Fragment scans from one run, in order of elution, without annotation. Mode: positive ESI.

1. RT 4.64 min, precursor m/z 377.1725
[105.0364,25],
[145.0739,9],
[154.0789,4],
[160.9966,10],
[179.0064,26],
[191.0646,11],
[197.0177,42],
[197.0887,23],
[206.0939,13],
[209.0741,11],
[215.0287,73],
[216.0327,5],
[233.0385,5],
[255.0599,5],
[258.1085,100],
[259.1122,5],
[277.0825,10],
[295.0933,54],
[296.0969,8],
[313.1044,31],
[314.1080,4],
[319.0585,3]

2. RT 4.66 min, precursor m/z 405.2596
[83.0894,24],
[97.1038,39],
[105.0374,12],
[107.0888,26],
[125.0995,100],
[126.1014,20],
[135.0833,11],
[143.1100,14],
[149.0656,13],
[153.0941,20],
[163.0772,13],
[171.1066,46],
[189.1165,74],
[190.1206,13],
[215.0285,16],
[217.1485,92],
[227.1322,47],
[228.1357,10],
[245.1439,86],
[246.1484,12],
[387.2457,13],
[403.2220,11]

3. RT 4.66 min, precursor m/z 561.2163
[179.0058,11],
[197.0181,23],
[215.0285,50],
[233.0400,7],
[255.0596,9],
[261.1157,18],
[277.0805,7],
[295.0928,39],
[296.0990,11],
[313.1033,50],
[314.1077,12],
[321.1778,13],
[323.0898,100],
[323.1511,6],
[323.1894,9],
[324.0937,15],
[325.2006,5],
[341.1005,82],
[342.1029,12],
[353.2383,8],
[399.1194,5],
[559.3088,5]

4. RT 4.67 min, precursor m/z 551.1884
[160.9968,12],
[163.0796,43],
[179.0072,17],
[197.0157,38],
[215.0275,60],
[237.0477,10],
[255.0625,9],
[261.1163,17],
[295.0924,85],
[296.0970,13],
[313.0605,16],
[313.1040,100],
[314.1096,17],
[315.1624,12],
[331.0707,97],
[332.0735,16],
[333.0680,39],
[337.1123,17],
[338.1197,18],
[417.1318,9],
[515.2125,11],
[549.3200,22]

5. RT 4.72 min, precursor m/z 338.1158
[91.0564,32],
[105.0344,96],
[139.0792,34],
[149.0638,41],
[163.0781,36],
[179.0076,48],
[197.0156,100],
[211.0689,39],
[215.0252,92],
[245.0749,66],
[263.0844,47],
[267.0509,33],
[285.0678,39],
[336.1962,32],
[338.1155,95]

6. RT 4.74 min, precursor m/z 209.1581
[77.0416,4],
[95.0514,10],
[105.0363,100],
[106.0389,4],
[119.0879,2],
[123.0847,2],
[149.0625,46]

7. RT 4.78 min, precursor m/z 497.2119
[95.0525,5],
[117.0718,10],
[133.1054,6],
[157.1059,5],
[175.1141,11],
[183.1055,3],
[215.0283,5],
[257.1165,6],
[259.0998,39],
[260.1015,5],
[261.1155,100],
[262.1187,10],
[267.0543,3],
[277.0660,3],
[285.0738,4],
[317.1426,10],
[318.1418,3],
[377.1656,22],
[378.1696,6],
[437.1896,37],
[438.1921,8],
[497.2115,32]

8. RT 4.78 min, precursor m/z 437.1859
[133.1045,3],
[175.1157,10],
[235.1382,20],
[236.1398,3],
[317.1425,6],
[377.1663,15],
[378.1694,4],
[435.1726,100],
[435.2478,5],
[435.2800,7],
[437.1838,11]

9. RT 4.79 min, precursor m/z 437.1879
[105.0349,2],
[105.0738,3],
[131.0868,3],
[133.1040,7],
[142.0805,4],
[147.0829,3],
[149.0631,3],
[175.1158,19],
[176.1181,2],
[215.0275,2],
[235.1376,31],
[236.1423,3],
[317.1445,8],
[347.1199,2],
[377.1647,22],
[378.1699,4],
[435.1014,3],
[435.1727,100],
[435.2500,7],
[435.2813,10],
[437.1843,13]

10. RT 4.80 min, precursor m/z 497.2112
[117.0715,9],
[131.0875,7],
[133.1033,4],
[157.1046,3],
[175.1162,17],
[197.0160,4],
[215.0258,3],
[257.1179,5],
[259.0623,5],
[259.0993,97],
[260.1014,15],
[261.1154,100],
[262.1201,11],
[263.0843,4],
[285.0720,5],
[317.1437,6],
[377.1667,20],
[378.1660,5],
[437.1877,29],
[438.1922,7],
[495.2656,5],
[497.2108,33]

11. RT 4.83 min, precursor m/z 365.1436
[105.0353,11],
[107.0889,7],
[149.0588,7],
[149.0965,7],
[151.1183,9],
[153.0929,6],
[181.0464,6],
[197.0167,8],
[209.0977,6],
[215.0281,28],
[243.0955,8],
[245.0782,6],
[285.0704,9],
[295.0906,6],
[296.2260,8],
[363.1904,6],
[365.1447,100]

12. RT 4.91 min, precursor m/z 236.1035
[105.0357,100],
[105.0739,4],
[153.0278,4],
[163.0781,29],
[171.0381,12],
[183.0343,6],
[185.0535,5],
[189.0459,19],
[207.0588,5],
[209.0483,6],
[215.0240,4],
[215.0622,4],
[227.0634,33]

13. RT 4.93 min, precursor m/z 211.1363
[77.0421,8],
[79.0550,3],
[91.0562,3],
[95.0500,14],
[105.0360,100],
[105.0719,3],
[106.0387,7],
[149.0623,52],
[150.0670,3]

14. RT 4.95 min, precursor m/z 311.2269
[83.0514,5],
[83.0871,4],
[93.0720,4],
[95.0864,5],
[97.0674,3],
[105.0349,40],
[107.0867,4],
[109.1040,6],
[121.0658,4],
[125.0985,3],
[127.1140,4],
[133.1029,5],
[135.0820,5],
[139.1125,4],
[149.0626,100],
[151.1132,3],
[163.1150,4],
[165.0937,5],
[197.0166,4],
[215.0258,5],
[235.0885,12],
[293.2158,5]

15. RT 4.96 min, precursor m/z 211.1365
[77.0407,10],
[81.0728,3],
[95.0511,12],
[105.0360,100],
[106.0391,5],
[149.0201,2],
[149.0620,51],
[150.0663,4]

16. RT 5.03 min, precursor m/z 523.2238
[117.0715,24],
[131.0862,10],
[143.0877,12],
[149.0632,7],
[159.1188,7],
[183.1183,11],
[201.1285,12],
[202.1324,6],
[223.1117,6],
[247.0860,7],
[283.1369,10],
[285.0724,8],
[295.0887,9],
[331.0686,7],
[343.1544,15],
[403.1797,40],
[404.1840,7],
[463.2003,66],
[464.2045,16],
[520.3063,10],
[521.3494,30],
[523.2231,100]

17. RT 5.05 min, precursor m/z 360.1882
[91.0556,5],
[105.0351,100],
[106.0377,9],
[121.1031,3],
[141.0934,5],
[149.0264,9],
[149.0620,47],
[151.0783,4],
[163.0782,92],
[164.0810,12],
[193.0504,6],
[197.0168,4],
[205.1287,3],
[215.0248,7],
[247.0892,5]

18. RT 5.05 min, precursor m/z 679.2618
[337.1086,50],
[338.1141,7],
[351.2219,3],
[365.1422,100],
[366.1442,24],
[367.1473,5],
[387.2096,7],
[391.0910,3]

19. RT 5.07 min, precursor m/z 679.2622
[337.1090,47],
[338.1128,9],
[365.1412,100],
[366.1453,20],
[367.1469,5],
[369.1982,3],
[387.2133,2]

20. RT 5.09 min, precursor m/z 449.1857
[105.0357,6],
[107.0885,3],
[121.1015,4],
[125.0992,3],
[179.0050,4],
[197.0160,5],
[215.0251,6],
[229.0726,9],
[235.0877,3],
[241.1421,3],
[245.1402,3],
[247.0897,4],
[259.1552,5],
[275.1285,3],
[285.0689,4],
[333.0981,20],
[407.0609,4],
[429.2520,3],
[447.2040,4],
[447.2463,7],
[447.2879,7],
[449.1839,100]

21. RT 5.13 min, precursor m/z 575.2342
[143.0858,5],
[201.1292,4],
[233.0796,4],
[261.1128,55],
[262.1151,8],
[337.1090,100],
[338.1116,22],
[339.1115,2],
[365.1396,23],
[366.1414,4],
[573.3103,3]

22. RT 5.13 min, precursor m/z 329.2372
[105.0353,28],
[109.1034,2],
[121.0300,46],
[122.0332,2],
[149.0614,100],
[150.0649,5],
[165.0565,58]

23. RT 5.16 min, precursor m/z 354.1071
[105.0347,78],
[149.0589,53],
[179.0011,81],
[197.0161,78],
[215.0238,93],
[229.0776,42],
[245.0765,39],
[247.1391,50],
[267.1251,83],
[285.0697,38],
[313.0962,45],
[351.2168,65],
[352.2167,44],
[354.1077,100]

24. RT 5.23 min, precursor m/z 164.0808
[77.0400,20],
[84.9612,7],
[95.0505,21],
[97.9901,6],
[101.0316,9],
[105.0364,100],
[106.0390,10],
[110.0350,6],
[114.0399,34],
[121.0327,17],
[123.0449,17],
[124.0088,12],
[138.0234,10],
[142.0220,5],
[156.0332,12],
[160.0300,11]

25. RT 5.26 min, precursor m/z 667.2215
[143.0737,3],
[169.1040,4],
[185.1337,3],
[209.1308,3],
[227.1452,14],
[287.1669,4],
[335.1833,7],
[335.2254,4],
[337.1073,100],
[338.1120,20],
[339.1164,3],
[353.1025,87],
[353.1986,4],
[353.2351,2],
[354.1066,16],
[355.1051,3],
[369.1737,3],
[489.2161,8],
[549.2335,11],
[550.2411,3],
[609.2583,30],
[610.2653,9]

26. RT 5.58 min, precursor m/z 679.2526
[337.1053,58],
[338.1078,12],
[365.1358,100],
[366.1399,25],
[367.1430,4],
[385.1898,4],
[485.0755,2]

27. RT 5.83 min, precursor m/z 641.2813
[125.0964,4],
[149.0610,3],
[189.1083,3],
[227.0587,4],
[227.1256,64],
[228.1295,9],
[245.0677,12],
[259.0845,3],
[263.0771,25],
[264.0823,4],
[283.0843,3],
[301.0943,12],
[337.1035,9],
[371.2094,4],
[397.1501,6],
[415.1606,11],
[416.1678,4],
[453.1761,79],
[454.1808,20],
[471.1877,36],
[472.1895,8],
[641.2809,100]

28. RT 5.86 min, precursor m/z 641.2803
[149.0577,10],
[189.1117,12],
[227.1269,47],
[228.1296,6],
[241.1397,6],
[245.0699,16],
[263.0785,37],
[281.1334,6],
[301.0927,13],
[331.1871,7],
[337.1017,25],
[415.1599,17],
[416.1652,7],
[453.1768,75],
[453.2411,6],
[454.1805,14],
[467.1932,6],
[471.1851,30],
[472.1924,14],
[638.3638,6],
[639.3356,13],
[641.2795,100]

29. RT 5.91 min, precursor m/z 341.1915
[105.0326,100],
[106.0364,5],
[137.0974,3],
[163.0733,74],
[164.0751,4],
[215.0185,5],
[233.0649,3],
[269.1322,3],
[285.1240,6],
[299.1495,3],
[339.1062,3],
[341.1919,29]

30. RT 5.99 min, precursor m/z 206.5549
[77.0382,15],
[95.0487,18],
[105.0325,100],
[106.0370,7],
[117.0004,8],
[150.9807,12],
[160.9896,22],
[168.9920,4],
[179.0002,47],
[197.0090,83],
[198.0174,4]

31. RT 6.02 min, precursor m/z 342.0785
[77.0390,3],
[95.0484,5],
[105.0324,100],
[106.0357,8],
[149.0580,64],
[150.0602,5],
[150.9818,17],
[163.0728,11],
[168.9923,9],
[176.9978,6],
[194.9706,4],
[195.0079,11],
[212.9821,16],
[213.9850,2],
[220.9873,3],
[230.9926,7],
[238.9965,17],
[239.9989,3],
[257.0062,3],
[265.0083,4],
[283.0225,20],
[284.0266,3]

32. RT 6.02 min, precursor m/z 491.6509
[105.0324,39],
[106.0361,3],
[149.0579,62],
[150.0612,6],
[179.0000,4],
[197.0096,7],
[215.0201,10],
[267.0506,6],
[273.0739,3],
[285.0614,9],
[334.0928,100],
[335.0954,13],
[336.0901,3],
[345.0609,3],
[371.0760,13],
[372.0793,3],
[389.0864,9],
[390.0887,2],
[475.1016,29],
[476.1052,8]

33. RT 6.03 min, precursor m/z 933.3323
[469.0420,8],
[619.2187,100],
[620.2220,35],
[621.2206,11],
[637.2286,11],
[638.2317,4]

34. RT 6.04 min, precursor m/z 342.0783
[77.0380,3],
[95.0483,4],
[105.0325,100],
[106.0348,7],
[149.0578,50],
[150.0615,6],
[150.9818,19],
[163.0730,11],
[168.9916,7],
[176.9983,5],
[194.9709,4],
[195.0080,9],
[200.9836,2],
[212.9815,14],
[230.9921,5],
[238.9965,17],
[257.0067,3],
[265.0101,4],
[283.0223,15]

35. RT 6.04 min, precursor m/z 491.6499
[105.0323,41],
[106.0359,3],
[149.0578,62],
[150.0609,7],
[178.9996,4],
[197.0094,7],
[215.0199,11],
[267.0503,6],
[273.0741,3],
[285.0604,9],
[334.0923,100],
[335.0948,12],
[336.0901,2],
[345.0604,4],
[371.0758,12],
[372.0789,3],
[389.0858,9],
[475.1010,30],
[476.1042,8]

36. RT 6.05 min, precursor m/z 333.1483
[105.0324,36],
[106.0354,3],
[149.0577,100],
[150.0612,11],
[178.9990,4],
[197.0095,7],
[215.0197,12]

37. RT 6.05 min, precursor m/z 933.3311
[469.0420,8],
[619.2181,100],
[620.2213,34],
[621.2204,11],
[622.2216,3],
[637.2278,10],
[638.2299,3]

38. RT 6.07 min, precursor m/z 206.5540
[56.9667,5],
[77.0385,10],
[95.0491,22],
[105.0330,100],
[106.0370,8],
[116.9988,8],
[147.9821,3],
[150.9809,11],
[160.9892,13],
[168.9906,3],
[178.9721,3],
[178.9988,41],
[197.0092,73],
[198.0151,5]

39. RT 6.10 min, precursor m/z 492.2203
[105.0317,46],
[149.0578,61],
[150.0624,5],
[179.0004,3],
[184.0712,12],
[197.0093,6],
[215.0193,10],
[267.0486,6],
[285.0611,10],
[326.1617,8],
[326.6621,4],
[334.0919,100],
[335.0933,9],
[335.1628,5],
[345.0627,4],
[355.2111,9],
[371.0722,12],
[373.2195,14],
[374.2250,4],
[389.0827,10],
[475.0985,19],
[476.1053,7]

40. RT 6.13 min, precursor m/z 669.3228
[149.0578,2],
[261.0966,2],
[337.1010,3],
[338.1041,2],
[353.0735,2],
[353.1962,3],
[355.2115,12],
[371.2054,7],
[373.2205,100],
[374.2251,17],
[375.2198,3],
[389.2134,2],
[391.2311,35],
[392.2364,6],
[667.2979,2],
[669.3214,15]

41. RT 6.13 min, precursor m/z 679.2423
[337.0998,52],
[338.1032,10],
[365.0550,2],
[365.1306,100],
[365.2235,2],
[366.1335,24],
[367.1343,3],
[677.4372,5]

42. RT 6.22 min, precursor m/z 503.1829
[99.0423,4],
[105.0320,19],
[106.0354,3],
[121.0248,2],
[133.0990,3],
[149.0572,100],
[150.0607,14],
[163.0729,4],
[175.1461,3],
[193.0838,3],
[282.0755,4],
[285.0556,2],
[355.2120,3],
[361.2676,5],
[362.2691,2],
[373.2200,5],
[387.0710,3],
[501.2712,3],
[501.3274,6]

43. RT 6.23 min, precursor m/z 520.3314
[86.0936,2],
[124.9976,4],
[149.0574,23],
[150.0608,2],
[184.0696,100],
[185.0727,7],
[337.2692,3],
[520.3367,2]

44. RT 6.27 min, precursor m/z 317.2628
[105.0316,37],
[106.0348,3],
[149.0571,100],
[150.0603,11]

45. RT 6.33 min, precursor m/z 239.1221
[95.0855,5],
[105.0315,100],
[163.0737,27],
[178.9995,6],
[197.0060,8],
[215.0182,17]

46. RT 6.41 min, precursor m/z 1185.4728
[469.2678,2],
[589.3019,3],
[649.3187,4],
[650.3323,3],
[709.3362,3],
[769.3624,3],
[1065.4265,6],
[1066.4462,5],
[1125.4440,16],
[1126.4126,4],
[1126.4606,6],
[1127.4507,2],
[1183.4369,2],
[1185.4733,100]

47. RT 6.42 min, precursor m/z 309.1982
[99.0771,2],
[105.0313,3],
[107.0828,3],
[119.0811,3],
[123.0413,20],
[165.0872,6],
[165.1218,2],
[179.1002,5],
[181.1047,2],
[193.1179,100],
[194.1208,12],
[195.1302,2],
[203.0635,2],
[215.0168,4]

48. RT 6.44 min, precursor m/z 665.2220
[89.0574,6],
[102.0648,6],
[133.0841,16],
[177.1090,10],
[311.1786,7],
[337.0971,62],
[338.1015,20],
[349.1542,7],
[351.0623,6],
[351.1123,60],
[351.2083,6],
[352.1068,8],
[353.1474,8],
[365.1511,13],
[367.1639,6],
[369.1891,5],
[371.2029,5],
[385.1844,7],
[662.1283,6],
[662.3633,7],
[663.4154,100],
[665.2300,11]

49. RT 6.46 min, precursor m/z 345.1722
[105.0307,100],
[106.0343,8],
[109.0961,3],
[163.0721,94],
[164.0748,14],
[165.0788,3],
[178.9969,3],
[215.0402,8],
[233.0491,15],
[245.0609,4],
[285.0598,3],
[289.1107,36],
[345.1730,78]

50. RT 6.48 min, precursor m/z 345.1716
[95.0475,3],
[105.0311,100],
[106.0340,7],
[149.0532,4],
[163.0709,67],
[164.0748,6],
[215.0207,5],
[289.1119,12],
[345.1725,35]

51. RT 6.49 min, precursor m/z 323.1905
[109.0026,12],
[136.9962,100],
[137.9994,3],
[155.0056,15],
[197.0056,3],
[211.0649,6],
[215.0152,4]

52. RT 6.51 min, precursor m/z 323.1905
[98.9813,18],
[109.0032,13],
[110.9822,5],
[136.9959,100],
[137.9996,4],
[138.9759,12],
[155.0048,8],
[156.9847,34],
[197.0051,10],
[213.0461,7],
[215.0166,19]

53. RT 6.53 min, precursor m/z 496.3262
[86.0960,5],
[104.1041,24],
[105.0317,3],
[105.1078,4],
[124.9958,8],
[143.0809,4],
[184.0682,100],
[185.0725,5],
[215.0154,4],
[261.0992,7],
[313.2601,4],
[478.3106,3],
[494.5589,3],
[496.3269,21]

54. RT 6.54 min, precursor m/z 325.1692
[98.9816,26],
[105.0307,13],
[110.9817,8],
[136.9950,10],
[138.9748,45],
[156.9856,100],
[178.9976,8],
[197.0060,13],
[213.0518,4],
[215.0176,28],
[267.0463,5],
[323.1760,9]

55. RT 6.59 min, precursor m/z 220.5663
[77.0379,15],
[95.0474,22],
[105.0310,75],
[106.0375,7],
[150.9802,20],
[160.9849,21],
[164.9538,5],
[168.9915,8],
[178.9958,44],
[179.9998,8],
[197.0065,69],
[198.0078,7],
[215.0168,100],
[216.0206,9]

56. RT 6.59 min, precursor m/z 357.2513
[105.0306,94],
[106.0351,3],
[149.0574,3],
[163.0710,100],
[164.0740,6],
[215.0133,2],
[355.2727,3],
[357.2509,83]

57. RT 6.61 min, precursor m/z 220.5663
[56.9654,4],
[77.0374,7],
[95.0447,7],
[105.0318,51],
[106.0327,5],
[150.9799,9],
[160.9879,10],
[168.9904,10],
[178.9974,31],
[197.0074,46],
[215.0162,100],
[216.0195,6]

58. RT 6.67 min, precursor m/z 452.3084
[89.0577,26],
[101.0945,11],
[105.0316,7],
[107.0664,16],
[111.0405,17],
[127.0714,8],
[145.1178,27],
[149.0543,8],
[155.0654,100],
[156.0669,14],
[157.0806,31],
[158.0855,5],
[163.0722,6],
[163.1277,55],
[173.0755,22],
[217.1011,25],
[255.1512,14],
[261.1225,9],
[295.0661,8],
[317.1871,29],
[449.2360,14],
[450.2401,6]

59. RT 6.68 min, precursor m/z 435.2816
[89.0580,17],
[101.0931,14],
[105.0309,11],
[107.0669,10],
[107.0863,3],
[111.0413,23],
[113.0546,3],
[127.0708,7],
[129.0519,6],
[137.0528,4],
[145.1180,18],
[155.0654,100],
[156.0696,12],
[157.0806,16],
[163.0690,4],
[163.1280,21],
[173.0760,13],
[217.0986,8],
[261.1238,8],
[263.0698,4],
[317.1828,9],
[433.2693,5]

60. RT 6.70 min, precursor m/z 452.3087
[89.0573,28],
[101.0941,6],
[105.0305,36],
[107.0673,19],
[145.1176,26],
[149.0528,19],
[155.0645,100],
[156.0683,9],
[157.0831,20],
[163.1269,24],
[173.0746,14],
[181.0341,7],
[215.0170,10],
[217.1019,23],
[255.1502,7],
[261.1221,6],
[285.0574,11],
[295.0634,17],
[311.0433,9],
[317.1868,28],
[334.0811,6],
[449.2342,6]

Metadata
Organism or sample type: Homo sapiens
Mass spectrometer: maXis
Preparation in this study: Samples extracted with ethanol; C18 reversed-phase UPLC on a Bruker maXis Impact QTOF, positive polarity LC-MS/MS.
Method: C18 RP-UPLC maXis Impact positive mode
Clinical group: healthy late preterm infant
Material: oral cavity swab
MassIVE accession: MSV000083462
